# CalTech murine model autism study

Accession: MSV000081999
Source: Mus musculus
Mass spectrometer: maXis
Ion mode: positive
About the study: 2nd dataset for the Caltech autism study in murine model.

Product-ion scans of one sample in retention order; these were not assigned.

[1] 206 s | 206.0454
76.0095 [62]
86.0043 [92]
86.0947 [55]
87.0105 [35]
99.9786 [45]
102.0521 [53]
115.0008 [43]
130.0591 [39]
131.0170 [37]
131.9738 [45]
132.0103 [975]
132.0819 [96]
132.9577 [94]
133.9974 [47]
134.9739 [35]
139.9982 [35]
140.9640 [55]
144.9938 [57]
146.0544 [64]
150.9725 [66]
158.9742 [105]
159.0912 [41]
160.0416 [611]
164.0309 [62]
166.9767 [47]
167.9846 [57]
178.0128 [45]
178.0489 [55]
183.9749 [35]
185.0251 [64]
188.0643 [213]
188.1115 [41]
188.1318 [66]
189.0025 [39]
189.0733 [133]
206.0464 [999]

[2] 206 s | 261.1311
95.0579 [150]
98.9761 [367]
105.0663 [218]
115.0834 [258]
116.9844 [591]
119.0670 [197]
123.0593 [156]
136.0755 [354]
140.0029 [238]
144.0466 [177]
147.1124 [163]
149.9908 [184]
158.0215 [286]
158.9979 [578]
171.0925 [184]
177.0050 [666]
178.9849 [184]
188.0658 [999]
188.1095 [177]
194.9433 [204]
195.0136 [775]
199.0007 [170]
200.0300 [360]
205.0945 [177]
209.0251 [286]
214.0532 [326]
216.1190 [204]
224.0343 [184]
237.0182 [326]
238.9859 [156]
244.1270 [313]
244.1581 [184]
249.0978 [292]
249.1537 [156]
250.9934 [190]
255.1554 [204]

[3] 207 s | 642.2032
121.0824 [97]
129.0679 [79]
136.0595 [101]
172.0719 [84]
176.1118 [107]
194.9044 [64]
195.0770 [80]
222.0080 [60]
245.0888 [105]
273.1135 [69]
298.0496 [62]
303.7290 [129]
315.0905 [64]
324.0596 [88]
325.1054 [99]
336.1243 [77]
385.2000 [64]
404.4712 [75]
404.6782 [62]
427.1216 [69]
464.1508 [62]
476.0520 [73]
491.5531 [88]
495.1311 [118]
516.1016 [99]
517.1091 [64]
524.1797 [109]
559.4937 [88]
570.1035 [99]
607.1685 [77]
614.2016 [71]
638.6101 [73]
639.3399 [62]
639.5848 [73]
640.6188 [86]
642.1976 [999]

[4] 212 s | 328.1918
84.0793 [426]
86.0973 [488]
120.0770 [223]
129.1015 [980]
139.0863 [232]
147.1207 [166]
150.0500 [265]
152.0525 [194]
182.0892 [170]
183.1412 [421]
187.1449 [213]
189.1280 [175]
199.1839 [199]
203.1013 [999]
211.1431 [312]
212.1355 [256]
213.1186 [483]
213.1469 [483]
220.7901 [256]
223.0236 [507]
223.1094 [265]
226.1149 [322]
243.1432 [303]
252.0003 [227]
265.0098 [199]
279.0896 [199]
279.9936 [208]
288.0695 [237]
308.0208 [327]
319.1883 [611]
319.6831 [246]
320.9912 [341]
326.0360 [857]
326.2093 [350]

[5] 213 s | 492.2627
92.8767 [64]
120.0772 [69]
124.9034 [64]
129.0613 [74]
129.1025 [291]
136.0616 [169]
145.1036 [73]
168.0753 [62]
169.0964 [60]
170.0610 [60]
171.0597 [87]
185.1570 [74]
186.0784 [80]
201.1289 [127]
204.1011 [62]
217.0127 [58]
223.1545 [138]
237.1301 [94]
239.1164 [60]
240.1335 [64]
243.0879 [58]
246.1686 [189]
288.8370 [74]
290.1082 [67]
290.1658 [73]
300.1343 [60]
305.1132 [62]
323.2109 [62]
330.1628 [109]
447.1613 [62]
485.9863 [69]
490.1808 [410]
490.2789 [67]
490.4526 [91]
490.5524 [78]
492.2588 [999]

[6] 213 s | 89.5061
77.9976 [156]
86.0051 [61]
86.5058 [132]
87.0039 [999]
87.5022 [180]
89.5068 [291]

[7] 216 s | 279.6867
86.0970 [373]
93.0119 [325]
98.9737 [722]
130.0350 [325]
136.1046 [325]
138.0900 [794]
144.1007 [385]
146.1014 [397]
149.1298 [457]
158.9977 [866]
165.1601 [397]
175.0241 [433]
178.0131 [385]
183.1490 [999]
183.1755 [301]
193.9884 [361]
194.0217 [578]
195.0214 [710]
202.1183 [361]
205.0608 [734]
205.0831 [481]
206.1474 [782]
218.0401 [349]
219.0049 [337]
228.1493 [337]
231.1545 [325]
237.9953 [361]
238.0461 [518]
243.7698 [337]
253.1518 [373]
258.0376 [313]
261.0468 [313]
270.1631 [493]
270.1906 [457]
276.0452 [361]
278.0612 [325]

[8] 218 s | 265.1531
85.0265 [709]
101.0702 [182]
105.0304 [236]
116.0679 [263]
117.0746 [189]
120.0783 [999]
121.0834 [790]
129.1018 [122]
154.9845 [175]
166.0856 [567]
168.0953 [162]
180.0199 [182]
182.9737 [216]
184.1134 [128]
196.0329 [128]
203.1605 [290]
204.9750 [162]
205.0113 [122]
205.2013 [149]
207.0656 [304]
207.1318 [203]
217.9853 [283]
219.1491 [344]
221.9808 [230]
223.0609 [175]
228.0690 [155]
235.9932 [203]
237.9240 [169]
240.0987 [189]
246.9595 [155]
247.0992 [257]
248.1306 [155]
250.9544 [290]
252.0326 [135]
260.1631 [128]
260.1945 [189]

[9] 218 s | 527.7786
84.0813 [46]
86.0968 [61]
129.0641 [44]
129.1008 [215]
130.1066 [36]
143.1156 [30]
161.0945 [62]
164.1168 [34]
166.0579 [41]
171.1130 [54]
175.1163 [28]
181.0966 [33]
187.1420 [240]
188.1433 [58]
209.1434 [62]
215.1391 [99]
216.1450 [30]
220.1057 [38]
230.1457 [41]
237.1346 [123]
240.1342 [40]
258.1042 [32]
258.1386 [35]
290.1713 [31]
303.2197 [34]
325.1965 [30]
432.2545 [52]
453.9187 [60]
454.2506 [46]
456.2339 [31]
524.9597 [999]
525.2283 [99]
525.2942 [753]
525.6237 [292]
525.9615 [185]
527.7802 [703]

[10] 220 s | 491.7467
116.0672 [199]
120.0800 [527]
121.0841 [171]
129.1014 [350]
166.0634 [152]
168.0821 [124]
169.1012 [127]
187.0815 [109]
194.0800 [115]
213.1219 [999]
214.1253 [115]
216.1370 [112]
244.1261 [161]
276.1333 [171]
306.1375 [171]
308.1654 [127]
362.0953 [168]
369.1824 [112]
371.1434 [115]
376.6823 [158]
383.6898 [109]
418.2154 [136]
426.1646 [112]
434.2147 [202]
441.4327 [127]
448.5203 [143]
448.6991 [177]
453.2595 [115]
453.9212 [136]
461.5084 [220]
488.6619 [130]
488.7240 [195]
489.2527 [189]
489.7335 [192]

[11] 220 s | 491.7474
84.0786 [86]
86.0967 [84]
120.0785 [139]
129.1028 [160]
130.0823 [90]
141.0996 [90]
165.0693 [92]
173.0752 [76]
181.1070 [106]
188.1124 [78]
206.0641 [78]
213.1223 [999]
214.1240 [84]
230.0792 [88]
255.1491 [72]
304.0437 [76]
324.1172 [88]
342.1245 [84]
385.6905 [139]
389.2918 [72]
413.0476 [68]
434.2038 [209]
453.4848 [70]
461.2404 [70]
461.5037 [80]
488.7869 [104]
489.0325 [82]
489.2352 [92]
489.2823 [90]
489.5991 [72]
489.7286 [104]
489.7672 [123]
490.1086 [88]
490.1852 [190]
490.2326 [215]
491.7410 [135]

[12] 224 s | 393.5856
81.0314 [58]
86.0928 [49]
120.0809 [41]
129.0999 [41]
136.0601 [999]
137.0617 [87]
157.0706 [47]
159.0737 [37]
159.0965 [37]
170.1037 [39]
172.0826 [45]
178.0728 [99]
187.1423 [42]
198.0698 [51]
210.0990 [51]
226.1003 [52]
227.1080 [40]
233.0114 [43]
243.0844 [94]
244.0939 [41]
249.1314 [59]
252.1748 [48]
265.1426 [38]
272.1313 [126]
335.6841 [67]
341.1195 [130]
348.0691 [469]
348.1501 [38]
349.0822 [71]
352.1152 [62]
359.1357 [114]
374.7237 [56]
376.1601 [41]
386.1829 [63]
388.8777 [40]
391.1882 [65]

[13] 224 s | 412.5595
84.0818 [165]
88.0394 [77]
102.0568 [75]
110.0664 [147]
136.0258 [82]
136.0616 [999]
137.0594 [129]
147.0423 [170]
158.0881 [72]
166.0943 [84]
173.0279 [72]
212.0553 [91]
234.9741 [95]
240.1349 [79]
252.1756 [91]
253.1249 [79]
258.0976 [138]
268.0426 [88]
272.1360 [72]
284.1167 [100]
305.1385 [84]
310.1700 [84]
323.1645 [79]
331.0673 [88]
339.1637 [93]
346.7053 [97]
348.0672 [292]
354.1008 [75]
360.2631 [75]
363.4254 [131]
371.0611 [77]
397.0145 [104]
402.6536 [84]
406.4919 [75]
410.2020 [150]
410.7008 [77]

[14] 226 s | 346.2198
85.0278 [172]
85.0465 [71]
86.0940 [180]
87.0544 [55]
87.0982 [79]
116.0691 [218]
120.0775 [55]
125.0936 [88]
129.1006 [62]
130.0539 [57]
136.0623 [185]
149.0930 [60]
157.0867 [77]
163.0260 [68]
168.0889 [60]
187.1068 [84]
188.0659 [57]
196.0595 [59]
198.0727 [75]
201.1210 [215]
202.1225 [60]
215.1058 [126]
229.1208 [181]
232.1257 [68]
233.1141 [114]
241.0076 [77]
242.1384 [57]
310.8564 [59]
314.1877 [62]
327.1970 [196]
328.1992 [152]
331.6958 [71]
334.8086 [93]
336.2082 [73]
344.1952 [132]
346.2201 [999]

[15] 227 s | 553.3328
104.1062 [38]
129.1004 [96]
130.0839 [35]
131.0898 [35]
133.9691 [57]
141.1007 [40]
147.1100 [92]
169.0971 [58]
169.1308 [133]
186.1137 [37]
195.0809 [63]
197.1012 [36]
197.1253 [54]
211.1418 [76]
213.1178 [34]
223.9436 [35]
246.1835 [82]
284.1621 [46]
308.1549 [118]
341.1848 [33]
343.2311 [247]
381.6845 [34]
439.1933 [47]
445.2179 [40]
495.0607 [54]
497.0116 [44]
507.6536 [34]
513.5665 [44]
519.4893 [61]
525.2592 [41]
525.3425 [38]
550.0713 [38]
550.2721 [53]
551.2022 [74]
551.6843 [49]
553.3327 [999]

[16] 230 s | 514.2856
86.0963 [102]
129.0989 [63]
139.0914 [41]
157.0955 [107]
185.0887 [257]
212.1377 [39]
215.1412 [51]
216.1449 [44]
217.1164 [347]
218.1167 [52]
266.1064 [41]
298.1756 [73]
315.1270 [37]
315.1658 [45]
326.2038 [58]
344.1821 [41]
354.1635 [37]
390.1548 [69]
391.6841 [48]
395.1945 [44]
395.2347 [54]
436.2594 [42]
438.1903 [40]
507.4686 [43]
508.2415 [48]
510.2706 [54]
511.2192 [42]
511.2982 [108]
511.5306 [59]
511.7585 [69]
511.7894 [55]
512.2875 [51]
512.4935 [63]
512.7056 [43]
512.7803 [130]
514.2860 [999]

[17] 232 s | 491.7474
86.0937 [195]
129.0976 [233]
130.0886 [212]
134.0380 [205]
136.0734 [181]
171.0750 [154]
177.0354 [263]
183.1451 [116]
193.0914 [120]
207.0847 [123]
211.1771 [133]
213.1221 [999]
214.1351 [181]
218.1199 [123]
220.0943 [137]
226.1115 [209]
230.1254 [178]
240.0999 [137]
244.1262 [198]
320.1490 [233]
342.9872 [127]
345.1115 [150]
359.2511 [116]
360.1171 [157]
381.0945 [175]
432.5087 [127]
441.1801 [164]
443.2070 [120]
465.9348 [127]
469.6857 [157]
483.6588 [137]
485.4986 [150]
488.9341 [175]
489.2391 [209]
489.5457 [150]
491.7485 [137]

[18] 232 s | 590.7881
87.0576 [161]
129.1009 [387]
130.0489 [276]
136.0730 [218]
141.1038 [199]
169.0930 [253]
169.1322 [134]
173.1263 [264]
174.1348 [184]
197.1199 [142]
201.1252 [329]
216.1019 [130]
217.0777 [168]
219.0700 [126]
224.1033 [176]
226.1203 [172]
241.0437 [134]
243.1055 [161]
244.0411 [161]
250.0898 [195]
279.0687 [138]
287.0666 [138]
288.1471 [184]
329.0095 [149]
373.2108 [264]
375.1797 [168]
431.2410 [142]
479.1898 [157]
529.5225 [153]
534.0147 [161]
577.9175 [218]
578.7980 [145]
588.0648 [214]
588.8876 [276]
589.2844 [214]
590.7828 [999]

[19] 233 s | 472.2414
84.0430 [476]
84.0821 [570]
86.0974 [867]
129.1012 [952]
130.0492 [999]
136.0724 [297]
138.1260 [289]
144.0777 [304]
147.0718 [367]
148.0567 [781]
173.0572 [398]
180.0952 [297]
186.1218 [398]
197.1216 [461]
205.0943 [304]
229.1589 [539]
243.1416 [367]
251.1500 [343]
328.1819 [289]
344.1833 [804]
346.4016 [289]
349.1735 [507]
398.6897 [375]
398.7240 [289]
400.2169 [289]
401.0779 [312]
411.1559 [273]
411.1842 [312]
416.2580 [320]
430.1483 [265]
434.2011 [328]
457.2695 [312]
470.1964 [710]
470.2583 [445]

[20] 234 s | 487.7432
84.0807 [225]
102.0499 [206]
110.0703 [273]
129.1016 [591]
130.0501 [173]
143.1156 [196]
175.0692 [164]
189.0888 [180]
204.0849 [154]
211.1788 [312]
213.0933 [135]
213.1258 [401]
217.0797 [254]
223.0725 [145]
230.0872 [148]
239.1720 [209]
243.1329 [148]
270.1146 [151]
316.1320 [135]
316.1973 [177]
343.1593 [154]
349.1269 [141]
385.6889 [132]
427.1121 [173]
433.2444 [164]
434.2248 [177]
446.1886 [148]
464.5627 [135]
466.9741 [157]
469.5552 [132]
479.7366 [186]
484.9474 [209]
485.0641 [196]
485.2750 [607]
486.1777 [135]
487.7424 [999]

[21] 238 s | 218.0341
98.9750 [442]
100.9881 [360]
111.0278 [508]
116.9855 [999]
133.9570 [590]
137.0954 [377]
139.9950 [213]
142.9547 [442]
142.9978 [459]
144.0445 [426]
156.9722 [442]
158.9958 [737]
161.1155 [508]
163.1087 [393]
165.0933 [328]
166.0818 [442]
172.1077 [393]
174.0202 [426]
177.0033 [442]
181.0686 [590]
186.0756 [229]
194.9799 [360]
195.0132 [180]
198.0701 [360]
199.0397 [393]
205.0499 [524]

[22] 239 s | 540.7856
102.0538 [210]
116.0658 [140]
129.0992 [436]
130.1015 [143]
136.0613 [213]
141.0939 [159]
166.0573 [178]
173.0574 [150]
213.1644 [197]
220.1050 [220]
235.1652 [121]
252.7338 [127]
254.1506 [140]
255.1505 [178]
263.1480 [235]
277.1293 [124]
312.1657 [118]
313.1506 [134]
340.0135 [165]
431.9565 [118]
452.6888 [121]
468.8523 [140]
476.1939 [143]
479.2367 [143]
480.3477 [124]
494.7769 [134]
498.4872 [293]
499.2578 [137]
507.4969 [401]
508.5450 [121]
509.9652 [121]
510.0007 [302]
510.5011 [172]
537.5644 [213]
538.1475 [223]
540.7864 [999]

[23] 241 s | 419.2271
86.0928 [50]
115.0528 [51]
118.0814 [55]
120.0809 [240]
130.0479 [55]
130.0607 [55]
169.1322 [206]
175.1132 [58]
177.0862 [62]
178.1323 [67]
184.1096 [64]
197.0903 [50]
197.1281 [137]
217.1320 [150]
218.1374 [61]
223.8086 [59]
238.9379 [69]
246.1436 [67]
252.1451 [70]
259.0432 [51]
269.1380 [59]
272.1571 [220]
283.1602 [53]
301.1148 [50]
310.6804 [58]
312.1398 [50]
325.2239 [70]
353.6996 [51]
362.6854 [90]
380.0276 [65]
410.6930 [69]
414.2098 [51]
416.1918 [53]
416.7289 [89]
417.2146 [101]
419.2281 [999]

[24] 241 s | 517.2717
84.0399 [75]
84.0811 [67]
87.0518 [91]
102.0536 [70]
120.0779 [83]
125.0679 [62]
129.0986 [211]
155.0764 [70]
177.9901 [64]
187.0880 [70]
213.0868 [93]
226.1179 [78]
232.1401 [74]
233.1012 [64]
243.1268 [62]
244.1719 [77]
266.1517 [88]
331.2209 [75]
352.1469 [107]
382.1215 [77]
400.2239 [88]
413.0606 [74]
422.2275 [66]
425.2211 [74]
470.2077 [75]
473.7547 [110]
481.2134 [80]
494.3645 [66]
514.2869 [96]
514.6069 [90]
514.9398 [86]
515.1611 [80]
515.2302 [69]
515.5692 [64]
515.7438 [83]
517.2727 [999]

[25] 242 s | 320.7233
76.0198 [32]
85.0266 [154]
86.1010 [45]
110.0708 [25]
120.0772 [32]
129.0989 [34]
130.0634 [444]
130.1020 [28]
131.0657 [101]
136.9346 [30]
143.1174 [135]
144.1035 [55]
146.0930 [36]
157.0863 [34]
159.0880 [26]
162.1060 [23]
171.1114 [46]
176.0664 [34]
183.1165 [34]
184.0359 [26]
186.1681 [24]
192.1012 [30]
211.1466 [26]
215.1184 [24]
226.0751 [34]
244.1627 [66]
260.0914 [172]
261.0916 [48]
275.0333 [26]
296.9937 [25]
298.0734 [29]
303.8477 [32]
310.1772 [25]
319.0975 [43]
319.1638 [999]
320.7242 [60]

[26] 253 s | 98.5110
90.9484 [408]
96.0149 [999]
96.9986 [591]

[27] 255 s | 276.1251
86.0048 [132]
93.0698 [95]
119.0887 [172]
120.0802 [216]
122.0305 [70]
124.0681 [110]
129.0490 [66]
132.0101 [205]
140.1152 [128]
156.9588 [77]
172.1336 [110]
182.9820 [66]
184.9408 [91]
185.0804 [88]
188.9791 [106]
204.0194 [99]
207.0172 [70]
208.9545 [88]
212.1111 [80]
213.1181 [66]
215.0604 [88]
215.1071 [113]
219.0412 [88]
224.0340 [70]
229.7444 [132]
230.1191 [95]
231.0828 [88]
231.1733 [91]
234.0126 [73]
236.0375 [113]
239.0066 [91]
241.0803 [102]
242.9933 [106]
249.0657 [117]
258.1125 [157]
276.1238 [999]

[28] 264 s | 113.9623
90.9454 [82]
100.9431 [228]
113.9619 [999]

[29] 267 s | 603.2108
86.0947 [388]
120.0791 [584]
129.1014 [379]
136.0770 [255]
161.0714 [192]
163.0727 [164]
185.1279 [251]
235.1077 [219]
249.0652 [169]
255.0703 [164]
331.1098 [169]
334.1786 [169]
337.1963 [164]
365.3761 [187]
377.1800 [237]
394.1741 [219]
425.4943 [164]
432.2113 [169]
439.6590 [251]
464.1755 [999]
465.1840 [310]
482.1946 [360]
486.2969 [315]
489.7894 [169]
495.2411 [169]
497.2337 [214]
501.3026 [182]
559.9615 [237]
560.8160 [214]
562.8206 [214]
585.2052 [255]
593.9472 [182]
598.9624 [287]
599.2999 [178]
600.3746 [178]
601.2953 [283]

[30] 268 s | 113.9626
90.9446 [109]
100.9420 [53]
108.9614 [74]
113.9633 [999]

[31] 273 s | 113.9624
90.9449 [225]
100.9413 [84]
113.9624 [999]

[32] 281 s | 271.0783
75.0438 [131]
85.0300 [122]
86.0573 [75]
98.9842 [103]
102.0637 [174]
137.0416 [160]
138.0431 [141]
152.0540 [113]
153.0232 [52]
155.9749 [160]
162.9434 [98]
179.0304 [98]
182.9584 [131]
190.0440 [122]
191.0442 [75]
210.0717 [52]
212.0317 [164]
213.2664 [94]
215.0273 [94]
215.1284 [80]
225.0897 [117]
226.1763 [89]
229.0612 [84]
243.1030 [141]
244.9742 [160]
253.1052 [89]
255.1079 [98]
260.0693 [108]
271.0786 [999]

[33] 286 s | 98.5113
86.0032 [653]
86.0244 [692]
86.9985 [672]
96.0093 [999]

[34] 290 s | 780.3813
120.0739 [184]
127.0860 [268]
141.0979 [105]
155.0788 [144]
183.0966 [102]
211.1438 [129]
251.1105 [135]
274.0912 [117]
295.1855 [114]
369.2073 [123]
470.7764 [132]
475.1719 [135]
478.7326 [150]
500.2303 [102]
518.3138 [108]
566.2766 [132]
575.5679 [105]
594.9326 [105]
606.7997 [114]
628.6281 [108]
673.3624 [111]
721.1660 [120]
730.3660 [114]
741.3996 [129]
751.0601 [111]
772.1678 [111]
772.2687 [150]
772.3903 [114]
776.4028 [217]
776.6942 [111]
777.4110 [199]
777.4751 [114]
777.8541 [150]
778.1069 [150]
778.3807 [111]
780.3813 [999]

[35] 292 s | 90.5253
77.9955 [188]
79.0177 [142]
82.9982 [380]
87.0026 [999]
88.0216 [142]

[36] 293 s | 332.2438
85.0254 [120]
108.0616 [68]
116.0578 [63]
122.0955 [74]
129.0296 [71]
131.0736 [96]
135.1175 [66]
136.1179 [63]
151.1054 [96]
153.1235 [85]
156.0777 [88]
158.0718 [63]
167.0862 [60]
170.1243 [68]
171.1336 [63]
176.0547 [77]
183.0504 [71]
187.0011 [79]
208.9462 [60]
212.8907 [77]
231.0629 [90]
241.9864 [60]
260.0905 [88]
268.1393 [60]
274.9127 [82]
283.1735 [123]
285.1203 [71]
287.0952 [82]
288.9572 [60]
300.1344 [79]
308.2061 [88]
313.1643 [90]
330.1266 [90]
330.1779 [90]
330.2228 [145]
332.2408 [999]

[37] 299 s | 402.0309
120.0618 [59]
148.0588 [60]
164.9832 [82]
170.1134 [55]
175.1203 [76]
176.9848 [88]
177.1010 [62]
186.0797 [49]
189.1243 [47]
194.0254 [55]
205.0772 [51]
243.0974 [59]
245.1165 [66]
255.1132 [55]
257.0336 [53]
265.0251 [59]
266.1281 [101]
276.9623 [51]
281.0462 [96]
297.0488 [96]
299.0569 [308]
315.0520 [115]
317.0652 [68]
342.0603 [57]
343.1885 [53]
353.6725 [51]
361.0047 [367]
372.0083 [96]
378.9685 [74]
379.0167 [999]
380.9835 [49]
390.0204 [60]
391.8779 [53]
397.0204 [261]
399.1688 [59]
400.1959 [82]

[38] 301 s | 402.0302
154.0351 [108]
162.1102 [136]
190.9977 [144]
197.1095 [108]
202.9964 [140]
209.0131 [124]
217.0225 [104]
235.1157 [140]
238.0129 [116]
242.0854 [120]
244.0763 [112]
260.1133 [104]
265.0746 [140]
272.1735 [120]
281.0478 [120]
283.0930 [160]
300.1706 [112]
325.0684 [152]
331.1391 [120]
334.9945 [140]
340.0182 [136]
356.2371 [128]
358.1577 [156]
360.9994 [636]
362.0206 [128]
365.9850 [108]
369.1576 [156]
369.7056 [128]
379.0152 [999]
382.2667 [108]
382.4676 [128]
382.7118 [104]
397.0250 [232]
398.0306 [124]
399.9436 [112]
400.2201 [124]

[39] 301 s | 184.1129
77.0045 [112]
97.9685 [65]
98.9718 [121]
101.9845 [43]
103.0167 [38]
113.9459 [58]
120.9152 [56]
121.0297 [63]
125.0930 [43]
125.9824 [36]
129.0984 [36]
131.9740 [40]
139.0491 [92]
141.9585 [256]
142.0021 [49]
142.9587 [88]
143.0184 [74]
143.0883 [276]
156.1389 [63]
157.0214 [43]
158.0114 [173]
159.9651 [99]
161.0975 [240]
162.0962 [67]
163.0188 [76]
163.1138 [58]
166.9914 [72]
170.9783 [47]
173.9669 [38]
178.1028 [27]
179.1156 [65]
180.1126 [47]
184.1157 [999]

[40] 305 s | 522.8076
84.0817 [219]
129.1030 [412]
131.9403 [146]
132.1018 [237]
134.9360 [128]
176.1427 [124]
187.1052 [215]
197.0899 [153]
214.1171 [164]
215.1012 [200]
219.1192 [175]
226.0783 [142]
227.1857 [175]
259.1875 [135]
277.1211 [211]
279.1671 [168]
298.8662 [128]
348.1574 [146]
356.8507 [150]
371.0234 [135]
400.1192 [142]
400.6933 [139]
415.7613 [649]
416.2610 [343]
428.1631 [150]
473.2737 [226]
489.2571 [146]
497.2136 [142]
498.4891 [999]
507.4938 [248]
519.8748 [135]
520.2385 [157]
520.9958 [182]
521.1619 [168]
521.2452 [233]
522.8119 [467]
